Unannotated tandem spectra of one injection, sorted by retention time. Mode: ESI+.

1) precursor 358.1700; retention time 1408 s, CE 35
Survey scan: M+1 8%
295.0623 / 100% | 340.7767 / 61% | 258.8370 / 34% | 294.3376 / 24% | 208.8034 / 15% |
340.1042 / 12% | 151.0804 / 9% | 115.0170 / 8% | 257.7600 / 7% | 339.3228 / 6% |
150.0283 / 5% | 276.9298 / 5% | 133.0458 / 4% | 178.8712 / 4% | 163.0368 / 2% |
226.0639 / 2% | 241.2255 / 2% | 312.3123 / 1% | 223.0847 / 1% | 321.1714 / 1% |
196.2057 / 1%

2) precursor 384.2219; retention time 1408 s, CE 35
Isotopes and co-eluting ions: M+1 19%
131.9973 / 100% | 366.2575 / 4% | 365.3291 / 4% | 263.0833 / 3% | 253.0458 / 2% |
264.0569 / 2% | 279.8477 / 1% | 294.1686 / 1%

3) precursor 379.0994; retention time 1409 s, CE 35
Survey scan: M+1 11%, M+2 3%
361.0949 / 100% | 360.3846 / 68% | 247.0449 / 35% | 277.1142 / 26% | 181.2125 / 23% |
276.1360 / 23% | 278.7700 / 21% | 231.0166 / 19% | 333.3356 / 17% | 318.9208 / 16% |
322.7115 / 16% | 261.0139 / 13% | 348.9608 / 12% | 182.1630 / 12% | 312.2211 / 12% |
251.0864 / 10% | 362.0643 / 10% | 303.2454 / 10% | 319.6801 / 9% | 325.0862 / 8% |
271.1337 / 8% | 315.3067 / 8%

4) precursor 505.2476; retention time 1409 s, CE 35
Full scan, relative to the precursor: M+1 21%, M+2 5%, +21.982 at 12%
252.7712 / 100% | 297.1533 / 96% | 459.4970 / 83% | 460.2817 / 81% | 487.3211 / 75% |
469.1595 / 74% | 407.3283 / 72% | 430.4424 / 45% | 352.2114 / 37% | 437.7391 / 36% |
355.1254 / 35% | 414.3923 / 33% | 370.0652 / 32% | 358.2537 / 31% | 416.3112 / 30% |
369.1660 / 22% | 385.0302 / 22% | 336.8432 / 22% | 373.1523 / 22% | 346.1535 / 18% |
400.0138 / 17% | 401.0555 / 16%

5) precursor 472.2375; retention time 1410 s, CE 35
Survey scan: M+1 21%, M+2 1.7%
264.0218 / 100% | 425.2230 / 43% | 294.9199 / 28% | 368.0399 / 24% | 426.3067 / 23% |
258.7783 / 18% | 339.7408 / 16% | 174.1930 / 13% | 454.1073 / 12% | 208.7596 / 9% |
453.2777 / 9% | 323.0664 / 6% | 340.8193 / 6% | 297.1823 / 5% | 262.8364 / 4% |
428.1407 / 4% | 276.9925 / 4% | 241.1082 / 4% | 395.2406 / 3% | 455.2190 / 3% |
447.7093 / 3% | 379.1129 / 3%

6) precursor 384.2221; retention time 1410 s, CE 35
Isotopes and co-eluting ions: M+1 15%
132.0009 / 100% | 366.2162 / 6% | 264.1548 / 2% | 365.1696 / 2% | 280.2275 / 2% |
133.0724 / 1%

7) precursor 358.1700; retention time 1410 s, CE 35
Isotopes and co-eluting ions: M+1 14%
294.8521 / 100% | 340.3115 / 35% | 258.9009 / 26% | 340.9340 / 24% | 150.9924 / 10% |
208.8580 / 8% | 258.0038 / 6% | 114.9427 / 5% | 162.9160 / 3% | 339.0939 / 3% |
312.1598 / 2% | 149.9737 / 2% | 226.0117 / 2% | 240.9979 / 2% | 179.1318 / 2% |
196.0436 / 1% | 276.7363 / 1% | 293.1477 / 1% | 312.9318 / 1%

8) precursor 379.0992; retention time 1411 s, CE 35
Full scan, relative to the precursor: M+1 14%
361.2174 / 100% | 360.2442 / 50% | 333.2017 / 48% | 180.9674 / 24% | 289.1383 / 19% |
275.0554 / 18% | 331.9882 / 17% | 246.9469 / 16% | 231.0157 / 15% | 343.2395 / 15% |
132.1263 / 14% | 370.0874 / 14% | 281.7605 / 13% | 275.8432 / 13% | 313.1178 / 13% |
292.9609 / 12% | 216.1698 / 11% | 317.8775 / 11% | 349.1268 / 11% | 273.1125 / 10% |
136.9906 / 10% | 334.1385 / 10%

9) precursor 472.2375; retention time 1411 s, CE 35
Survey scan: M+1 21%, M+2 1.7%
264.0665 / 100% | 265.2340 / 71% | 368.4041 / 63% | 369.2563 / 57% | 454.7972 / 37% |
296.0264 / 20% | 427.2017 / 19% | 442.9215 / 16% | 307.0105 / 12% | 260.0120 / 10% |
340.8331 / 9% | 325.1205 / 8% | 396.7807 / 8% | 295.1367 / 7% | 412.8699 / 7% |
426.3700 / 7% | 353.2820 / 7% | 335.0929 / 7% | 435.2462 / 6% | 380.8471 / 6% |
259.1375 / 6% | 382.9892 / 5%

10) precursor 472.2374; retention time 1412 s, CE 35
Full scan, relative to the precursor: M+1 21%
264.0279 / 100% | 368.0971 / 15% | 425.1437 / 15% | 295.2128 / 15% | 340.0278 / 14% |
426.1961 / 14% | 174.1675 / 13% | 259.1912 / 10% | 453.0965 / 8% | 162.9784 / 5% |
434.4053 / 3% | 305.0289 / 3% | 288.9766 / 2% | 380.3117 / 2% | 309.9362 / 2% |
260.9572 / 2% | 427.0440 / 2% | 407.0098 / 2% | 307.3039 / 2% | 349.8828 / 2% |
342.2399 / 2% | 448.6668 / 2%

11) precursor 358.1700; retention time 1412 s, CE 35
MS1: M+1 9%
294.9140 / 100% | 151.0920 / 13% | 208.9965 / 12% | 294.2856 / 11% | 339.9548 / 8% |
115.0088 / 6% | 339.3175 / 5% | 150.1212 / 3% | 226.0736 / 3% | 313.1630 / 3% |
132.8506 / 2% | 162.9491 / 2% | 208.2488 / 2% | 296.1030 / 2% | 196.0397 / 2% |
277.2806 / 2% | 179.1515 / 2% | 314.3268 / 2% | 229.1480 / 1% | 338.2959 / 1% |
240.8806 / 1% | 227.0384 / 1%

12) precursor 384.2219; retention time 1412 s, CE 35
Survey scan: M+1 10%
132.0707 / 100% | 366.2073 / 10% | 264.2079 / 4% | 365.2344 / 3% | 263.1444 / 2% |
280.1262 / 2% | 279.2873 / 1% | 348.1563 / 1% | 133.1096 / 1% | 253.1030 / 1% |
294.3145 / 1%

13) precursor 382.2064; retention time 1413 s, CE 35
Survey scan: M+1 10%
131.9770 / 100% | 363.9910 / 3% | 282.1036 / 1% | 367.7038 / 1% | 263.1487 / 1% |
335.7841 / 1% | 234.1061 / 1%

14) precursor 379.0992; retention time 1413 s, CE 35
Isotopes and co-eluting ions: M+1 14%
361.1266 / 100% | 333.1938 / 26% | 247.1574 / 23% | 360.3809 / 23% | 181.0368 / 21% |
230.9791 / 20% | 332.2617 / 18% | 288.2117 / 18% | 276.0812 / 17% | 274.3044 / 16% |
276.9452 / 15% | 261.0056 / 14% | 289.1182 / 13% | 342.9417 / 12% | 319.1705 / 11% |
278.2105 / 9% | 335.1960 / 9% | 316.1762 / 8% | 270.2845 / 8% | 290.2857 / 7% |
321.3465 / 7% | 264.7704 / 7%

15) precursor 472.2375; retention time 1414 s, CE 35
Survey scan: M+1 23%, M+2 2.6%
264.0416 / 100% | 425.1589 / 54% | 426.1201 / 33% | 258.7381 / 23% | 295.0846 / 18% |
339.9119 / 17% | 368.1342 / 13% | 174.0507 / 10% | 323.0176 / 9% | 454.3037 / 9% |
379.2230 / 6% | 339.1850 / 6% | 341.0933 / 6% | 453.1867 / 6% | 245.2791 / 5% |
457.8390 / 4% | 353.3327 / 4% | 367.4482 / 4% | 360.2272 / 4% | 385.1591 / 4% |
354.2160 / 4% | 430.3974 / 4%

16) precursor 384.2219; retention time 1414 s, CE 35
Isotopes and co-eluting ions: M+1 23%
132.0022 / 100% | 366.2004 / 9% | 264.1026 / 4% | 348.1948 / 3% | 365.4111 / 3% |
262.9982 / 3% | 279.6925 / 2% | 133.0179 / 1% | 349.1774 / 1% | 134.0017 / 1% |
221.8912 / 1%

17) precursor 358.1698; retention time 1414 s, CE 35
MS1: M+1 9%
294.9929 / 100% | 258.9177 / 38% | 294.2925 / 29% | 339.6873 / 20% | 151.0102 / 18% |
258.1365 / 9% | 209.0618 / 8% | 114.9409 / 6% | 178.8761 / 6% | 312.2218 / 5% |
196.1291 / 4% | 149.9539 / 3% | 226.1465 / 3% | 133.0315 / 2% | 144.9193 / 2% |
162.9868 / 2% | 286.9075 / 2% | 194.1855 / 2% | 268.2273 / 1% | 257.1468 / 1% |
105.9842 / 1% | 321.8188 / 1%

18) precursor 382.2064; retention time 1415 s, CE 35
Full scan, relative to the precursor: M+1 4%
132.0043 / 100% | 364.1263 / 4% | 363.4020 / 3% | 264.0728 / 1% | 336.1508 / 1% |
233.1581 / 1%

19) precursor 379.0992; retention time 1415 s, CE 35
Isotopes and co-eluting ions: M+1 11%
361.2417 / 100% | 360.1989 / 48% | 332.9850 / 32% | 288.8208 / 31% | 276.7849 / 30% |
180.9666 / 30% | 318.8623 / 18% | 247.0395 / 18% | 230.9863 / 16% | 216.0886 / 13% |
278.7943 / 13% | 342.2274 / 13% | 249.0981 / 12% | 314.1294 / 11% | 137.0629 / 11% |
232.0573 / 10% | 332.0015 / 10% | 304.2495 / 10% | 245.1619 / 8% | 272.8500 / 8% |
243.1241 / 8% | 261.1104 / 8%

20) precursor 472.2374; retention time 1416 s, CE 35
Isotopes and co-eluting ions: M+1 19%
263.9686 / 100% | 425.0304 / 26% | 426.0835 / 25% | 368.0116 / 13% | 174.1334 / 10% |
339.3724 / 9% | 324.0753 / 9% | 259.1308 / 9% | 454.2745 / 8% | 323.0345 / 8% |
453.2810 / 7% | 295.1843 / 7% | 169.1641 / 6% | 340.0677 / 6% | 241.0892 / 5% |
398.6799 / 4% | 342.0187 / 4% | 145.0861 / 4% | 390.9506 / 3% | 418.3433 / 3% |
287.3120 / 3% | 385.6501 / 3%

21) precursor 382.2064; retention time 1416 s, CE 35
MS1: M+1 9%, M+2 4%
132.0187 / 100% | 364.1863 / 5% | 363.4232 / 1% | 354.4094 / 1% | 281.1837 / 1% |
301.1509 / 1% | 130.0961 / 1% | 282.0478 / 1%

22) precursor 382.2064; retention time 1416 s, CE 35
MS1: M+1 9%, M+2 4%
132.0393 / 100% | 366.1638 / 18% | 264.1227 / 7% | 262.9956 / 2% | 280.2264 / 2% |
133.0660 / 2% | 246.1362 / 1% | 348.2559 / 1% | 338.1169 / 1%

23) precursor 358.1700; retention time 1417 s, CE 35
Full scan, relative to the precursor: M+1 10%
295.0178 / 100% | 258.7574 / 30% | 151.0658 / 24% | 208.9261 / 14% | 294.2736 / 13% |
258.0573 / 6% | 114.9831 / 6% | 226.0990 / 5% | 312.2468 / 4% | 163.0546 / 4% |
178.8457 / 3% | 313.0604 / 3% | 314.3810 / 3% | 150.1035 / 3% | 133.0685 / 2% |
227.1655 / 2% | 276.1989 / 1% | 195.8758 / 1% | 241.1419 / 1% | 276.8749 / 1% |
228.9308 / 1%

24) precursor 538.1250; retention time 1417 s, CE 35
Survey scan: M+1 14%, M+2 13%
334.1141 / 100% | 409.1646 / 70% | 520.1505 / 11% | 306.0995 / 10% | 231.0932 / 6% |
317.1485 / 5% | 181.1201 / 1%

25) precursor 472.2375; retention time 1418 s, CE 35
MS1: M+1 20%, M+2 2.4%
264.0020 / 100% | 424.9700 / 54% | 295.0284 / 19% | 426.0980 / 17% | 258.7957 / 13% |
339.9388 / 11% | 323.0941 / 10% | 454.2365 / 9% | 368.1318 / 8% | 277.0310 / 8% |
174.1764 / 8% | 453.3675 / 7% | 386.0202 / 6% | 379.2039 / 5% | 326.2121 / 5% |
245.0922 / 4% | 346.0204 / 3% | 365.0020 / 3% | 335.2775 / 3% | 436.3930 / 3% |
343.2984 / 3% | 384.1616 / 3%

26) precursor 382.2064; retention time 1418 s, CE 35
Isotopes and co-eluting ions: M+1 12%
132.0112 / 100% | 364.2337 / 4% | 263.9722 / 2% | 336.1429 / 2% | 292.0347 / 1% |
301.2450 / 1% | 365.2023 / 1%

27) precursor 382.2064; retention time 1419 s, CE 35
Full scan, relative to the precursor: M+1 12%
132.0378 / 100% | 366.2145 / 17% | 264.1714 / 7% | 348.2048 / 3% | 222.1009 / 2% |
280.2923 / 2% | 349.2154 / 2% | 204.1670 / 2% | 253.0441 / 1% | 133.0398 / 1% |
337.3305 / 1% | 340.2057 / 1% | 330.0477 / 1% | 293.7758 / 1% | 300.2295 / 1% |
263.1608 / 1%

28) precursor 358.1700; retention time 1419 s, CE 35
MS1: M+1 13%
294.8643 / 100% | 151.0630 / 31% | 258.8407 / 22% | 208.8333 / 13% | 258.1785 / 6% |
312.3179 / 5% | 115.0288 / 5% | 225.9493 / 4% | 149.9990 / 3% | 162.9556 / 3% |
313.1423 / 3% | 178.9200 / 2% | 338.3886 / 2% | 133.0662 / 2% | 241.0122 / 2% |
227.1611 / 1% | 229.2787 / 1% | 196.0088 / 1% | 342.2202 / 1% | 335.6977 / 1% |
240.2099 / 1% | 286.3361 / 1%

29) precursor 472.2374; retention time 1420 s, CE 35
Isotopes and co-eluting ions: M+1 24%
264.3120 / 100% | 426.2245 / 52% | 425.2517 / 28% | 294.8497 / 25% | 174.0374 / 16% |
324.2390 / 14% | 340.0056 / 12% | 333.0928 / 11% | 454.2632 / 10% | 453.2457 / 10% |
421.3498 / 9% | 368.0470 / 8% | 259.0150 / 7% | 346.4188 / 6% | 382.1256 / 6% |
443.3373 / 6% | 367.2964 / 6% | 241.0311 / 5% | 395.1506 / 5% | 343.2756 / 5% |
424.1854 / 5% | 429.6619 / 5%

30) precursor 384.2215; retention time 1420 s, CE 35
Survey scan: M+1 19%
131.9990 / 100% | 366.2500 / 20% | 264.0687 / 10% | 348.2442 / 3% | 133.1491 / 3% |
294.3510 / 2% | 337.9582 / 2% | 288.2236 / 2% | 349.1215 / 2% | 245.9788 / 1% |
221.9390 / 1% | 280.0447 / 1% | 204.1228 / 1%

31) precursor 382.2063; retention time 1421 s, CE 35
132.0826 / 100% | 364.0378 / 11% | 281.9095 / 3% | 336.0913 / 2% | 363.0066 / 2% |
301.1527 / 2% | 264.0373 / 2% | 232.8694 / 2% | 253.1824 / 2% | 249.9595 / 1% |
263.2503 / 1% | 320.2285 / 1% | 354.3310 / 1% | 324.4039 / 1% | 350.6963 / 1%

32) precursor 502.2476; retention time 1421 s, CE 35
324.9427 / 100% | 456.2227 / 54% | 322.2763 / 41% | 340.2891 / 36% | 310.1773 / 34% |
370.3563 / 32% | 238.8033 / 31% | 162.8950 / 28% | 215.9004 / 25% | 398.2564 / 23% |
331.7854 / 23% | 492.4342 / 21% | 412.0200 / 20% | 400.0504 / 20% | 480.5167 / 19% |
294.2336 / 18% | 484.2569 / 15% | 384.0242 / 14% | 356.3609 / 13% | 359.3929 / 13% |
177.1456 / 12% | 459.2776 / 12%

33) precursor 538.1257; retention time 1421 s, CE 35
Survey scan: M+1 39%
334.0631 / 100% | 409.0838 / 76% | 520.2978 / 12% | 306.0570 / 12% | 231.0976 / 6% |
317.1404 / 5%

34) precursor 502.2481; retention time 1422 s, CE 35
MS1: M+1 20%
398.0415 / 100% | 375.4276 / 85% | 324.9436 / 73% | 370.7018 / 71% | 209.0042 / 63% |
483.8654 / 52% | 484.6914 / 47% | 463.7874 / 38% | 387.3644 / 32% | 365.3616 / 26% |
339.1468 / 23% | 339.9250 / 23% | 238.9008 / 21% | 456.3517 / 21% | 241.1573 / 20% |
327.0261 / 18% | 346.2769 / 17% | 368.2640 / 17% | 264.2994 / 17% | 293.9642 / 17% |
455.6546 / 17% | 419.9647 / 16%

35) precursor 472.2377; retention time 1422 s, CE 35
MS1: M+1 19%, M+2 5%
264.0177 / 100% | 426.1598 / 77% | 258.7106 / 21% | 294.9056 / 20% | 454.1397 / 16% |
407.3858 / 14% | 425.4489 / 13% | 453.4698 / 12% | 340.1595 / 8% | 395.0255 / 7% |
303.3749 / 6% | 367.9564 / 6% | 361.7303 / 6% | 226.0541 / 5% | 462.8478 / 5% |
261.0711 / 5% | 387.2258 / 5% | 174.1350 / 5% | 372.1614 / 4% | 309.2507 / 4% |
408.3820 / 4% | 422.3033 / 4%

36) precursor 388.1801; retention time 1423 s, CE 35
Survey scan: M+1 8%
324.9241 / 100% | 162.9133 / 21% | 144.9853 / 11% | 379.1502 / 10% | 288.8574 / 2% |
127.0087 / 2% | 260.3157 / 2% | 344.2284 / 1% | 319.9613 / 1% | 341.8580 / 1% |
345.1638 / 1% | 325.8913 / 1% | 356.7251 / 1%

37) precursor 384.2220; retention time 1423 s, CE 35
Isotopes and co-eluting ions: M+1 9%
132.1079 / 100% | 366.2151 / 32% | 264.1324 / 9% | 348.0685 / 4% | 263.0522 / 3% |
303.0923 / 2% | 360.7313 / 2% | 203.1461 / 2% | 222.1214 / 2% | 253.0700 / 2% |
133.1363 / 1% | 339.8145 / 1% | 349.2362 / 1% | 338.1932 / 1%

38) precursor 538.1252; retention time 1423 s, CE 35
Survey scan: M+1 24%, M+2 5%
334.0200 / 100% | 409.1331 / 70% | 520.3171 / 11% | 306.0222 / 10% | 231.0185 / 6% |
317.0640 / 5%

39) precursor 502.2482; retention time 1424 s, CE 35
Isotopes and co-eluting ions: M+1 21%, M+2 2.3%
398.1009 / 100% | 324.8058 / 52% | 208.8773 / 29% | 456.2997 / 15% | 294.1328 / 14% |
483.3887 / 10% | 238.9214 / 10% | 485.3694 / 7% | 474.4024 / 7% | 293.1273 / 7% |
339.1489 / 7% | 331.8937 / 6% | 413.6792 / 5% | 376.1390 / 5% | 310.1734 / 4% |
241.1124 / 4% | 425.2320 / 4% | 484.4201 / 4% | 281.1478 / 4% | 476.2390 / 4% |
371.3730 / 3% | 258.7820 / 3%

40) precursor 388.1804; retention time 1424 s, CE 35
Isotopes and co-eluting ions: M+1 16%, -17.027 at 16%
325.0548 / 100% | 209.0009 / 77% | 370.3571 / 30% | 162.8438 / 27% | 145.0215 / 14% |
324.3688 / 13% | 370.9850 / 13% | 369.1711 / 7% | 379.1387 / 5% | 126.9742 / 4% |
288.6833 / 2% | 226.1716 / 2% | 345.3170 / 1% | 379.8652 / 1%

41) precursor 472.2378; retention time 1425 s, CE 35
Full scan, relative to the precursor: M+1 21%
426.1695 / 100% | 264.1458 / 57% | 425.2620 / 15% | 294.9087 / 11% | 454.3427 / 8% |
293.9414 / 8% | 339.8389 / 7% | 258.8799 / 6% | 453.3401 / 5% | 380.0996 / 5% |
323.1243 / 5% | 348.9304 / 4% | 411.4416 / 4% | 330.3206 / 4% | 367.3065 / 4% |
188.9916 / 4% | 338.0880 / 4% | 324.0340 / 3% | 382.9125 / 3% | 436.1292 / 3% |
307.1408 / 3% | 209.1371 / 3%

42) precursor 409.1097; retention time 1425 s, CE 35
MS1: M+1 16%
334.0416 / 100% | 391.1905 / 98% | 304.2970 / 89% | 211.1281 / 37% | 203.9941 / 27% |
363.2191 / 26% | 390.3673 / 25% | 399.8056 / 22% | 277.8943 / 21% | 291.0226 / 17% |
321.2585 / 16% | 132.1417 / 15% | 231.1419 / 15% | 320.0886 / 14% | 347.1899 / 13% |
246.1037 / 13% | 287.2042 / 13% | 275.0294 / 13% | 180.8074 / 12% | 255.9904 / 11% |
223.1192 / 10% | 385.8752 / 10%

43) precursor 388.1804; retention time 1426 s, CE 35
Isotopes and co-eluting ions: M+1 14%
325.0162 / 100% | 209.0084 / 79% | 162.8302 / 26% | 144.9918 / 13% | 324.3200 / 7% |
369.2623 / 5% | 127.0851 / 2% | 379.3416 / 2% | 289.0474 / 2%

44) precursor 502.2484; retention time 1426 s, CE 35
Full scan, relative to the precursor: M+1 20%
398.0634 / 100% | 324.9049 / 19% | 375.2800 / 15% | 456.4001 / 12% | 208.9533 / 11% |
317.0674 / 10% | 162.8439 / 9% | 485.3579 / 9% | 332.1593 / 8% | 390.2409 / 7% |
258.8670 / 7% | 371.1298 / 6% | 340.2837 / 6% | 294.3464 / 4% | 394.3233 / 4% |
367.2399 / 4% | 436.2879 / 4% | 455.1044 / 3% | 484.3448 / 3% | 457.9328 / 3% |
351.2448 / 2% | 483.6905 / 2%

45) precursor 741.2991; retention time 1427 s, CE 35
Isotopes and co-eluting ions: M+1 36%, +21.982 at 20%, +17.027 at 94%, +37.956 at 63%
675.8158 / 100% | 560.1678 / 70% | 696.4729 / 61% | 694.4948 / 60% | 533.2272 / 46% |
580.3974 / 40% | 601.0481 / 37% | 523.3000 / 27% | 709.3445 / 25% | 723.0621 / 25% |
387.1724 / 22% | 630.4772 / 18% | 561.1857 / 8%

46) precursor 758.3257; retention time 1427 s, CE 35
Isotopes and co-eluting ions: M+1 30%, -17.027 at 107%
626.0825 / 100% | 464.1466 / 26% | 668.1418 / 22% | 722.2849 / 17% | 740.5135 / 16% |
572.6264 / 16% | 531.9829 / 15% | 671.7510 / 14% | 650.2990 / 14% | 692.4767 / 12% |
550.0079 / 11% | 506.5057 / 10% | 638.1612 / 7% | 565.2868 / 7% | 486.2536 / 6% |
703.9129 / 6% | 712.0211 / 5% | 542.3315 / 5% | 393.1674 / 4% | 640.1052 / 4% |
698.2545 / 3% | 249.2018 / 3%

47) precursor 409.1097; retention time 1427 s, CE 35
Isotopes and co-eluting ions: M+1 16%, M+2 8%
334.1053 / 100% | 304.1660 / 93% | 391.1489 / 78% | 211.0989 / 65% | 291.1267 / 53% |
390.3572 / 45% | 318.2965 / 27% | 212.0596 / 27% | 204.0387 / 26% | 247.1111 / 25% |
246.0546 / 24% | 132.1214 / 22% | 363.3310 / 22% | 305.0556 / 21% | 400.8486 / 18% |
303.0027 / 17% | 278.1549 / 16% | 347.0505 / 16% | 306.1313 / 14% | 297.2833 / 14% |
180.1775 / 13% | 373.3358 / 12%

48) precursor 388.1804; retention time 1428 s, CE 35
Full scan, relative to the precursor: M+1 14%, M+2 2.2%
324.9774 / 100% | 208.9360 / 97% | 370.7517 / 33% | 162.9120 / 27% | 144.9898 / 10% |
369.7555 / 9% | 324.3415 / 5% | 126.9730 / 2% | 289.0002 / 2% | 344.3684 / 1% |
341.8125 / 1% | 368.8197 / 1%

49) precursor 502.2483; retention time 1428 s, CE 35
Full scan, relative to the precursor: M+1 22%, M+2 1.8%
398.0976 / 100% | 376.1170 / 15% | 317.1134 / 8% | 324.9705 / 7% | 456.0765 / 6% |
208.8524 / 5% | 398.9854 / 5% | 484.0747 / 4% | 288.7486 / 3% | 304.1590 / 3% |
294.1625 / 3% | 182.1276 / 2% | 371.4337 / 2% | 145.0642 / 2% | 315.1387 / 2% |
375.1910 / 2% | 438.0984 / 2% | 474.9230 / 2% | 276.2508 / 1% | 369.9977 / 1% |
425.3788 / 1% | 448.2205 / 1%

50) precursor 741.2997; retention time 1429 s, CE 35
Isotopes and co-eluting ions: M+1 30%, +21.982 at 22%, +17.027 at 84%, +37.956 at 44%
695.7698 / 100% | 502.0986 / 71% | 626.3524 / 39% | 425.3774 / 32% | 579.3454 / 20% |
515.2081 / 18% | 384.3708 / 18% | 561.2790 / 17% | 621.7097 / 9% | 692.8013 / 8%

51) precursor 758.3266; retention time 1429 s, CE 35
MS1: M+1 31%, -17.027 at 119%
626.5109 / 100% | 464.3110 / 90% | 560.2208 / 36% | 691.9720 / 36% | 506.4903 / 33% |
668.1430 / 29% | 668.7852 / 27% | 739.9566 / 22% | 434.1681 / 20% | 387.9731 / 19% |
579.0952 / 11% | 714.3089 / 11% | 542.2841 / 9% | 740.5882 / 9% | 639.9889 / 9% |
247.1471 / 8% | 225.2629 / 8% | 596.2013 / 8% | 650.2048 / 8% | 698.0235 / 8% |
414.8571 / 7% | 429.1565 / 7%

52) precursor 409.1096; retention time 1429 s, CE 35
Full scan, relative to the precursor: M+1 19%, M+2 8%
334.1263 / 100% | 304.1434 / 89% | 391.1732 / 75% | 211.1343 / 67% | 363.2663 / 42% |
204.0733 / 34% | 305.2986 / 25% | 291.2731 / 23% | 347.1290 / 23% | 297.1761 / 21% |
361.1092 / 18% | 144.0910 / 14% | 390.0950 / 13% | 274.9040 / 13% | 231.1137 / 12% |
246.1677 / 12% | 349.0697 / 12% | 301.0793 / 11% | 308.3215 / 11% | 328.9673 / 11% |
132.1197 / 11% | 327.3081 / 10%

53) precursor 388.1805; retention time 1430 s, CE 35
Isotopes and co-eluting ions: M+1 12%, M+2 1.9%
324.9845 / 100% | 208.8498 / 92% | 370.7799 / 36% | 162.9089 / 24% | 144.9609 / 12% |
369.4037 / 5% | 126.9848 / 3% | 370.0319 / 3% | 344.2310 / 2% | 226.0727 / 2% |
342.2521 / 1%

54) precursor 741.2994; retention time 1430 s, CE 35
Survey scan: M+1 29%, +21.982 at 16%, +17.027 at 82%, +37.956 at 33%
643.2409 / 100% | 723.5461 / 77% | 665.1163 / 77% | 568.1512 / 77% | 676.5471 / 71% |
655.3284 / 67% | 533.4212 / 58% | 679.4883 / 55% | 538.4421 / 52% | 559.4139 / 50% |
641.0798 / 48% | 508.3884 / 45% | 476.1863 / 41% | 371.1303 / 28%

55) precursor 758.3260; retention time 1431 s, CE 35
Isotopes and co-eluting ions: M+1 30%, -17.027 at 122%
626.3505 / 100% | 464.4044 / 35% | 668.4063 / 32% | 506.3261 / 23% | 608.4296 / 10% |
620.1757 / 7% | 721.8535 / 6% | 374.3298 / 5% | 547.9312 / 5% | 741.4055 / 4% |
511.4111 / 3% | 281.2596 / 3% | 740.1974 / 3% | 302.1422 / 3% | 542.4141 / 3% |
691.8873 / 2% | 502.7025 / 2% | 398.3994 / 2% | 358.9155 / 2% | 697.7731 / 2% |
380.2928 / 2% | 346.6737 / 2%

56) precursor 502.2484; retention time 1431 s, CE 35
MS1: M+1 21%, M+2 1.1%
398.1218 / 100% | 375.2497 / 17% | 317.2754 / 13% | 325.0807 / 13% | 324.3647 / 6% |
456.1479 / 6% | 209.0538 / 4% | 376.1320 / 3% | 340.0025 / 3% | 398.9545 / 3% |
145.0126 / 3% | 382.9306 / 2% | 326.3187 / 2% | 163.0100 / 2% | 239.0278 / 2% |
322.2545 / 2% | 377.2464 / 2% | 292.9389 / 2% | 270.8833 / 2% | 363.4403 / 2% |
349.3205 / 2% | 367.2227 / 2%

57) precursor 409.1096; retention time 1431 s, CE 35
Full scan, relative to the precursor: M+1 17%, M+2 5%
334.1548 / 100% | 211.0880 / 58% | 204.0279 / 53% | 391.1312 / 41% | 347.1541 / 33% |
290.9880 / 32% | 247.0925 / 30% | 306.9605 / 21% | 205.1980 / 20% | 390.1403 / 19% |
245.9503 / 15% | 231.1591 / 15% | 261.0667 / 14% | 212.1195 / 14% | 373.2416 / 13% |
348.9135 / 12% | 362.9339 / 12% | 148.1328 / 11% | 385.2578 / 10% | 265.1734 / 9% |
361.1794 / 9% | 393.3861 / 8%

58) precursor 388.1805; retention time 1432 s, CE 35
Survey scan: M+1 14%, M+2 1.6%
325.0008 / 100% | 208.8074 / 98% | 370.6946 / 30% | 162.9358 / 23% | 144.9512 / 11% |
369.8537 / 10% | 127.0406 / 2% | 288.6860 / 2% | 226.0773 / 2% | 344.2305 / 2%

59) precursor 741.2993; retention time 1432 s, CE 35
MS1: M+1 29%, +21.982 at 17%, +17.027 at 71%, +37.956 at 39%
731.7152 / 100% | 356.7959 / 82% | 723.5479 / 57% | 607.4218 / 46% | 532.7612 / 38% |
694.9384 / 29% | 489.3315 / 27% | 643.2316 / 23% | 371.2137 / 22% | 594.3234 / 18% |
353.1199 / 18% | 473.0225 / 18% | 443.2186 / 14%

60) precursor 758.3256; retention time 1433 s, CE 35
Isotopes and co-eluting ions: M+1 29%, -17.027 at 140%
626.4684 / 100% | 464.3359 / 42% | 740.4637 / 31% | 668.3721 / 27% | 506.3322 / 16% |
646.9153 / 14% | 691.9885 / 11% | 714.2795 / 10% | 576.1243 / 10% | 302.1533 / 7% |
640.0034 / 7% | 514.9156 / 6% | 555.5868 / 6% | 579.3714 / 5% | 488.0678 / 4% |
547.3659 / 4% | 560.2304 / 4% | 596.3088 / 4% | 392.6940 / 4% | 623.9727 / 3% |
542.2751 / 3% | 572.5881 / 2%

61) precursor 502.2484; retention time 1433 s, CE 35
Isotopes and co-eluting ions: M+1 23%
398.1645 / 100% | 484.2454 / 7% | 208.8416 / 6% | 325.0928 / 5% | 383.7235 / 5% |
356.0944 / 4% | 456.2545 / 4% | 294.0249 / 3% | 483.5258 / 3% | 247.0179 / 3% |
375.3767 / 2% | 162.9896 / 2% | 354.0952 / 2% | 158.8521 / 2% | 396.8186 / 2% |
181.9905 / 2% | 459.1828 / 2% | 379.2643 / 2% | 340.3348 / 2% | 458.1261 / 2% |
414.8702 / 2% | 425.5051 / 1%

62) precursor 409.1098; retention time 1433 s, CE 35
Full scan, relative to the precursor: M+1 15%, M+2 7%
390.9455 / 100% | 211.1988 / 87% | 304.7030 / 75% | 204.0404 / 56% | 346.9415 / 53% |
303.9561 / 45% | 291.0262 / 42% | 334.1975 / 41% | 317.7621 / 34% | 363.1224 / 26% |
395.2094 / 24% | 399.1603 / 24% | 132.1405 / 22% | 307.1978 / 18% | 231.0856 / 15% |
319.1163 / 15% | 277.1031 / 14% | 247.1316 / 13% | 204.9821 / 13% | 293.3630 / 12% |
212.0769 / 12% | 280.9302 / 11%

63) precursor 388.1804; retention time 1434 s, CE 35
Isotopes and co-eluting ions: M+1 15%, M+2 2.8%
208.7686 / 100% | 325.0002 / 92% | 370.6581 / 41% | 162.9228 / 22% | 144.8940 / 11% |
226.0401 / 3% | 127.0287 / 3% | 344.2184 / 2% | 288.8214 / 1%

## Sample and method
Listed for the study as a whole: Petroselinum crispum, blank sample
Mass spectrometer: LTQ-FT (Thermo Fisher Scientific)
Sample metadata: cultivar: Paramount; treatment: cultivation shelf grown; organism: Petroselinum crispum; tissue: shoot
Study: LC-MS analysis of parsley
Repository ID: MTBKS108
